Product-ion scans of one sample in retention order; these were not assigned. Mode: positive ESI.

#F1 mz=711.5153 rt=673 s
122.973 10
292.966 10
327.219 14
361.278 12
429.038 7
433.211 9
435.320 11
485.362 8
495.272 11
496.239 8
530.995 12
542.331 7
551.325 18
552.313 10
641.006 4
641.451 8
643.522 100
644.473 6
644.532 56
645.525 15
653.120 5
663.442 7
664.421 8
664.473 11
667.029 6
671.015 5
687.112 19
708.157 9
708.533 8
708.657 8
708.919 19
709.170 11

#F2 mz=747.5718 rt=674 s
133.969 5
140.814 3
250.030 4
323.931 3
337.233 2
360.940 3
397.366 4
409.150 5
449.187 3
459.313 4
477.315 5
521.304 11
522.315 7
523.306 6
621.595 2
633.369 4
633.423 18
634.433 15
635.393 2
635.449 5
636.452 4
636.508 3
637.462 5
643.976 3
652.516 3
659.238 6
660.278 5
672.501 5
672.787 2
685.987 3
739.732 2
745.064 4
745.557 100
747.574 88

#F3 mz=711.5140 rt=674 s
191.010 9
197.082 5
209.855 4
224.945 7
248.125 9
268.997 15
276.962 10
311.074 14
328.230 8
475.022 5
483.268 9
506.360 5
539.325 7
548.302 6
551.351 10
552.417 9
573.486 6
603.083 3
611.516 8
613.524 6
615.028 5
643.529 100
644.536 44
645.519 12
646.062 4
686.135 13
709.137 6
709.186 6
711.518 6

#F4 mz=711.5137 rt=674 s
217.159 8
241.138 10
327.224 10
425.186 7
428.352 6
433.300 8
452.251 5
483.003 9
495.275 11
505.999 7
540.190 9
551.350 5
597.475 5
607.396 6
612.515 5
627.033 4
643.448 5
643.528 100
644.497 33
644.534 36
645.538 15
646.523 6
707.579 5
708.425 9
709.443 8
709.491 6

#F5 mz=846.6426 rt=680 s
115.957 10
217.113 10
305.329 5
306.214 10
351.106 9
371.092 11
374.064 9
423.133 12
428.970 6
505.939 8
579.372 5
582.981 8
598.515 9
605.474 6
667.002 7
677.976 5
678.362 4
707.646 11
735.508 7
746.977 6
759.360 8
759.470 10
782.873 8
809.013 4
812.065 15
842.642 6
843.558 10
844.059 15
846.639 100

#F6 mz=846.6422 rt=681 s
110.108 87
190.091 100
190.998 62
227.034 48
274.005 61
332.175 29
397.120 39
477.073 46
520.961 69
560.993 46
576.286 24
598.523 56
604.464 51
605.853 33
633.433 43
677.150 35
707.519 39
721.460 49
734.507 52
735.515 31
740.409 28
755.627 57
783.048 64
784.492 47
797.628 37
802.980 43
843.635 24
844.063 75
844.136 56

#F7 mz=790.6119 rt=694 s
170.117 10
184.070 21
393.218 8
420.282 35
421.265 12
421.282 13
512.148 12
559.075 14
575.487 7
575.520 7
576.501 12
599.509 7
669.394 6
669.597 5
701.136 8
720.110 6
722.490 7
722.554 14
722.630 100
722.819 6
723.173 7
723.557 11
723.623 70
724.642 34
725.681 4
726.655 6
741.312 4
781.311 6
786.608 4
788.504 8
788.602 6

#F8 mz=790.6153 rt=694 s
144.952 5
160.025 4
164.039 5
225.036 4
240.235 4
264.235 5
292.997 4
361.011 6
362.283 4
420.252 5
420.291 5
421.274 7
572.981 2
575.507 9
576.532 3
577.503 3
581.487 2
587.546 4
707.955 2
722.560 7
722.626 100
722.714 4
722.784 4
723.241 3
723.636 52
724.640 10
725.625 3
726.301 2
786.532 7
787.126 4
787.632 3
788.203 5
788.656 4

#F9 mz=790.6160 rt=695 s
116.069 4
120.990 4
146.013 4
166.167 5
176.150 5
184.074 11
220.963 3
238.072 3
293.134 5
311.285 4
331.238 4
344.253 5
384.244 4
402.260 3
414.321 3
420.263 11
421.275 8
477.992 2
565.332 4
573.025 2
578.258 3
583.478 2
600.587 2
644.019 4
714.490 2
715.277 3
722.629 100
722.719 3
723.630 49
723.729 3
724.636 8
724.829 2
735.481 2
770.087 2
788.585 3
790.616 2

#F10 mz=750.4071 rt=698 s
123.115 2
133.974 1
135.076 1
195.117 2
279.174 5
353.231 2
357.103 2
378.256 2
385.032 2
453.198 2
454.211 2
505.256 1
532.406 1
575.490 1
653.317 1
658.553 1
691.463 2
691.500 1
693.366 2
694.326 1
694.368 2
706.510 2
708.746 1
709.373 100
709.534 2
710.381 47
710.483 1
710.778 2
711.374 40
711.526 1
712.376 19
713.375 3
714.934 1
747.284 2
748.472 1
748.599 1

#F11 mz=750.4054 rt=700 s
119.955 1
279.172 1
353.228 2
354.230 1
681.274 1
691.491 2
693.354 3
694.348 3
696.356 2
709.378 100
710.387 46
711.380 45
712.384 16
713.387 2
713.489 1
747.485 1
750.406 1

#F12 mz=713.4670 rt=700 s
124.934 11
199.061 6
208.108 22
505.339 11
574.386 9
581.261 10
622.055 12
623.040 9
668.123 9
668.508 11
711.362 13
711.419 21
713.472 100

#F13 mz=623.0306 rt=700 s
167.994 9
186.963 5
187.060 8
188.006 5
268.993 8
269.935 10
285.950 5
289.945 10
290.925 18
291.933 13
329.961 10
331.952 10
334.939 6
340.120 5
341.309 6
347.063 7
351.960 13
353.956 6
395.927 5
413.978 19
415.973 9
434.948 6
455.992 14
457.977 8
475.997 17
477.990 17
478.543 6
478.973 11
540.000 54
541.002 19
543.015 6
558.031 15
559.072 5
588.971 5
603.236 6
623.026 100

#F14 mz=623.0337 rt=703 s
105.983 12
125.991 13
204.971 9
247.932 12
248.984 11
265.947 13
268.995 9
285.060 9
287.220 13
290.000 12
311.940 21
314.939 12
351.964 24
371.970 8
374.929 13
393.990 16
413.984 24
415.950 13
415.983 11
455.997 21
457.001 11
477.942 11
477.975 17
478.989 12
481.986 9
483.981 9
496.006 15
520.995 19
540.004 76
541.011 18
557.963 10
558.022 24
559.029 9
602.038 16
621.423 8
623.031 100

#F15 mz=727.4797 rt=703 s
407.004 7
457.323 9
484.949 9
485.955 7
528.848 5
580.385 9
682.271 8
683.281 11
684.989 6
685.435 54
686.395 9
686.441 28
687.460 8
704.937 15
709.801 16
724.435 6
724.525 16
724.612 15
724.823 19
725.168 11
725.482 18
725.828 11
727.489 100

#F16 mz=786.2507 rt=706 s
116.074 12
133.968 18
156.077 18
167.978 9
184.071 100
185.074 16
185.988 12
219.174 15
236.043 18
271.035 7
420.274 9
439.227 19
441.229 10
505.244 13
537.065 12
540.970 12
548.911 12
555.071 7
575.520 9
583.262 9
592.271 12
650.116 15
717.518 11
719.006 10
721.388 8
722.973 8
738.582 12
739.425 25
740.438 16
741.442 5
750.429 16
783.136 5
784.126 23
784.323 6
784.490 17

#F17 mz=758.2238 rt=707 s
135.971 20
149.045 16
167.058 18
184.071 51
222.083 17
223.942 15
225.037 17
239.093 22
240.088 17
264.991 18
268.002 16
281.048 30
282.060 33
299.020 19
299.061 100
310.956 17
341.023 36
355.069 41
356.086 16
357.068 30
359.027 43
360.040 18
361.038 32
415.033 64
416.037 19
417.026 15
429.090 41
430.069 26
431.099 20
503.106 58
625.551 15
643.629 16
715.502 17
755.547 17
756.458 18
756.506 17

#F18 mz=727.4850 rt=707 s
184.089 7
200.935 9
410.316 5
426.936 5
443.218 4
585.302 4
589.028 6
589.190 4
598.927 6
685.433 14
686.433 11
687.112 7
724.493 3
725.176 21
725.303 4
725.443 6
725.488 15
725.843 8
725.935 2
727.483 100

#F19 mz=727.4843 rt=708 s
141.992 4
221.084 5
251.130 6
270.062 5
355.147 5
458.994 6
526.928 8
547.292 3
548.484 2
583.482 2
584.476 5
639.256 4
659.439 3
682.992 4
685.436 8
686.435 5
687.440 2
723.722 6
724.827 11
725.166 9
725.477 7
727.480 100

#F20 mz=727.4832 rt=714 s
158.965 1
164.005 1
173.082 2
223.119 2
259.203 2
293.219 2
301.163 2
373.237 2
419.108 2
463.023 1
580.403 2
581.362 3
587.537 1
589.258 2
612.513 2
612.972 1
676.376 1
685.444 7
686.469 2
687.390 2
691.231 1
705.704 1
724.837 1
725.175 3
725.507 5
725.826 4
727.485 100

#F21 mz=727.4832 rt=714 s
181.053 2
227.053 1
229.055 2
253.194 1
304.978 2
322.167 1
362.206 1
390.900 1
404.344 2
465.083 2
504.346 1
561.513 1
575.128 1
583.478 2
589.571 1
615.028 2
653.380 1
659.286 1
662.047 1
682.449 1
685.421 2
685.466 3
686.381 1
686.448 2
686.561 1
687.443 1
695.721 1
704.474 2
724.480 1
724.824 2
725.163 2
725.305 3
725.465 3
725.501 5
725.832 1
727.482 100

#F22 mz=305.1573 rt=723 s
119.977 22
151.981 16
153.977 11
179.101 16
235.900 11
268.119 5
303.134 5
305.158 100

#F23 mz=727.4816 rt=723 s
208.083 1
235.096 1
286.038 1
335.219 1
381.321 1
408.143 1
441.259 1
448.224 1
455.218 1
461.195 1
468.833 1
473.815 1
589.521 1
599.492 1
659.040 1
664.367 1
672.941 1
675.607 1
685.437 2
685.947 1
706.469 1
724.825 1
725.028 1
725.177 5
725.277 1
725.468 1
725.503 1
725.555 1
727.485 100

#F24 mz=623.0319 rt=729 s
214.987 4
227.931 6
247.932 4
265.936 4
269.940 7
270.984 7
274.936 5
290.926 5
291.934 7
310.997 4
311.943 4
329.960 8
331.953 7
333.959 9
349.962 5
351.932 6
351.962 13
354.956 6
365.978 4
393.972 23
395.956 6
413.977 15
414.977 8
415.975 11
430.918 4
455.982 8
457.967 4
475.992 13
477.986 46
478.987 4
539.938 7
540.004 100
541.010 7
542.012 6
558.014 36
623.036 95

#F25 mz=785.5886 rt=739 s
109.097 2
116.072 1
119.087 1
120.963 1
125.002 2
137.132 1
146.984 2
166.061 1
184.072 100
185.075 11
194.103 1
207.067 1
207.996 11
276.996 1
290.829 1
314.783 1
337.286 2
550.479 1
575.517 2
576.557 1
578.500 2
579.623 1
597.486 2
599.507 4
601.519 2
643.614 1
721.428 1
781.483 1
782.591 1
782.797 1

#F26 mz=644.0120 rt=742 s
191.071 8
205.869 7
218.995 5
226.875 9
246.892 8
248.841 6
260.884 6
266.134 9
277.862 8
288.906 9
290.890 8
333.220 9
347.823 8
358.804 6
383.025 9
387.756 11
396.781 8
432.013 6
449.728 7
454.752 6
457.539 12
458.008 9
461.158 6
511.274 9
520.649 7
521.733 8
623.635 4
644.006 100

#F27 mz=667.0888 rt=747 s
121.065 2
214.922 1
236.836 1
289.006 1
310.001 1
350.300 2
366.391 1
394.026 1
399.751 1
408.693 2
413.974 2
415.961 1
456.989 1
475.999 2
477.990 2
536.868 1
540.010 14
541.003 2
558.033 3
576.941 1
602.025 1
621.742 1
621.932 2
622.032 100
623.034 18
623.940 1
624.037 5
655.113 1

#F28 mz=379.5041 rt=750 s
115.959 100
116.967 14
133.966 29
135.985 14
136.072 11
156.885 12
177.975 11
186.888 12
202.907 14
204.896 20
220.863 12
228.891 11
235.074 17
247.874 11
250.947 16
250.975 11
264.084 13
277.968 28
278.839 14
287.964 11
295.870 12
295.992 13
298.972 25
305.969 16
307.972 13
315.996 14
316.946 12
331.954 13
337.166 12
342.027 14
354.189 15
359.015 16
371.041 11
373.952 12
374.957 22

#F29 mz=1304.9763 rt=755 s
231.895 3
238.876 5
248.900 6
260.871 3
264.877 4
362.896 3
398.812 4
464.816 3
582.711 3
622.035 7
630.065 3
683.837 5
683.961 13
685.878 3
685.947 5
701.403 3
701.963 100
702.964 8
703.955 39
704.944 10
706.995 5
711.955 12
712.017 4
712.969 3
713.948 4
713.979 5
714.975 4
721.951 3
739.956 4
782.690 4
851.915 4
862.762 3
896.698 4
903.607 3
1217.374 3
1304.969 25

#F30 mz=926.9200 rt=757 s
188.875 14
215.907 14
230.888 42
236.872 15
244.885 12
246.863 100
248.866 12
259.893 30
260.886 46
262.880 24
264.875 48
277.904 31
282.889 57
283.913 12
295.914 13
305.903 22
306.903 17
306.930 16
307.894 13
321.790 13
323.917 19
326.778 15
362.782 10
446.848 12
490.934 11
598.797 10
602.016 14
612.963 11
622.026 16
636.599 12
677.950 11
705.981 20
706.866 11
706.987 14
721.956 36
851.963 11

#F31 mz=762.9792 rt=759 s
146.071 7
214.917 11
458.910 7
477.980 8
482.007 15
502.853 7
564.034 8
565.045 8
584.040 9
602.032 43
623.031 7
636.926 7
653.924 7
671.985 7
675.955 9
675.979 10
677.962 100
678.970 14
680.379 7
680.916 8
695.977 29
696.982 12
697.024 7
701.963 7
705.976 13
706.969 9
712.942 8
718.949 8
721.875 7
721.945 29
722.017 6
722.187 6
722.934 7
722.976 7
723.968 10
739.983 15

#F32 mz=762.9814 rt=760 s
230.894 8
262.957 9
357.890 7
393.962 11
455.987 8
477.992 12
499.864 8
503.024 8
518.240 8
519.995 12
529.899 7
540.002 25
541.030 11
544.025 8
564.026 8
602.025 40
603.024 14
642.114 7
655.943 10
657.948 9
665.603 8
675.953 7
677.783 7
677.894 11
677.970 100
678.062 11
693.973 12
695.973 40
696.975 7
705.936 8
705.997 13
719.966 10
721.954 53
722.956 25
728.677 7
739.962 18

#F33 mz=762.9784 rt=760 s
167.016 7
192.909 7
228.895 8
230.890 9
234.907 6
246.863 9
264.877 7
291.911 7
321.802 8
393.979 11
477.988 7
493.900 9
496.685 7
498.998 8
509.893 7
538.005 11
540.012 12
549.170 7
551.906 8
555.235 8
602.021 61
619.268 7
622.039 17
675.984 11
677.966 100
678.974 21
693.966 10
695.974 32
696.047 7
696.995 10
705.977 11
717.891 7
721.951 68
739.915 9
739.964 45
740.947 8

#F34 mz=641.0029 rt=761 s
190.862 19
246.860 20
274.808 21
280.907 19
286.823 15
299.876 22
303.810 31
380.028 25
390.716 18
394.986 33
399.736 19
450.704 14
464.729 17
469.143 26
512.790 13
515.722 23
518.006 24
527.080 24
533.688 16
534.725 16
540.000 26
581.952 35
601.972 17
602.023 100
603.031 18
617.998 11
622.021 20
641.005 22

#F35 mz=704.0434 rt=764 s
149.064 13
186.018 11
191.014 14
230.888 17
243.917 11
289.993 11
318.782 11
329.830 11
413.990 16
429.176 12
462.403 13
479.270 10
533.680 11
540.012 11
547.782 9
564.598 10
569.716 12
574.963 12
601.907 9
602.013 20
603.028 15
607.299 19
618.108 8
622.020 20
624.029 19
626.588 9
637.424 18
644.005 100
645.005 31
645.047 8
654.615 11
662.740 10
677.957 10
681.586 11
685.967 9
693.888 12

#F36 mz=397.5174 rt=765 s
111.965 7
113.962 13
114.962 8
115.959 100
117.959 7
133.969 50
134.968 12
145.049 8
149.007 6
157.969 11
158.959 6
177.974 9
247.927 7
254.930 10
271.936 7
273.326 7
286.971 12
288.973 7
289.003 7
295.983 14
298.970 17
307.108 7
307.971 8
316.978 6
317.977 21
326.989 8
327.987 6
334.053 6
335.989 6
337.960 6
338.000 6
349.310 6
350.963 7
377.972 7
393.978 8
395.974 8

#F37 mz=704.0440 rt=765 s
127.987 11
172.859 12
249.897 10
323.113 11
325.355 6
328.296 13
334.843 8
373.452 9
436.064 9
436.393 6
489.762 17
493.712 9
508.606 9
518.917 11
521.360 11
539.999 9
556.746 9
557.829 8
565.910 6
574.615 12
575.804 16
583.028 13
602.009 5
602.053 15
613.224 10
615.855 12
616.630 11
622.031 5
628.659 6
644.012 100
645.014 10
669.660 8
680.607 16
685.993 11

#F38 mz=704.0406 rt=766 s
242.919 5
248.897 6
337.286 6
369.011 6
371.092 3
392.723 10
440.966 4
477.990 10
478.978 5
515.035 4
528.697 4
534.690 3
534.747 4
539.666 6
542.879 9
552.046 6
555.720 4
602.007 8
603.028 4
606.650 7
612.514 5
615.674 6
622.031 19
626.137 3
633.675 6
635.134 4
644.020 100
644.911 6
645.021 31
650.956 7
659.987 6
670.170 4
683.042 3
685.989 4
694.966 4
701.991 7

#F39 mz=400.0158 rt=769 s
113.962 10
115.959 100
117.958 9
133.969 48
136.951 18
151.979 16
229.923 19
243.930 12
247.938 7
270.982 8
274.964 7
286.973 7
287.947 14
289.939 10
290.920 7
292.992 9
295.977 16
296.964 7
298.978 10
299.966 8
308.972 22
311.946 9
320.952 7
331.950 10
350.935 10
352.954 7
353.951 19
355.947 8
373.962 24
375.959 9
393.971 28

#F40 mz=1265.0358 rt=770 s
221.772 6
254.968 8
268.916 10
279.902 9
365.812 6
464.714 9
495.730 5
510.144 4
519.732 3
535.594 5
602.017 5
622.018 5
622.048 7
623.036 7
629.889 6
643.941 10
644.009 100
644.145 5
645.013 19
645.953 4
646.006 12
667.972 7
696.536 6
706.726 6
713.965 5
772.559 6
829.617 5
853.951 6
874.829 5
901.605 8
920.806 13
1082.155 6
1127.484 4
1132.231 8
1185.686 5

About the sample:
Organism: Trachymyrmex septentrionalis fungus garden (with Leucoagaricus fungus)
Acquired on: maXis
Latitude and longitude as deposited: 33.08 N, 81.77 W
Setting: Georgia (colony collection site)
Method: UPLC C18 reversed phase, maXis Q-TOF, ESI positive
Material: fungus garden
Extract: dichloromethane-methanol 2:1
Health: healthy
Study: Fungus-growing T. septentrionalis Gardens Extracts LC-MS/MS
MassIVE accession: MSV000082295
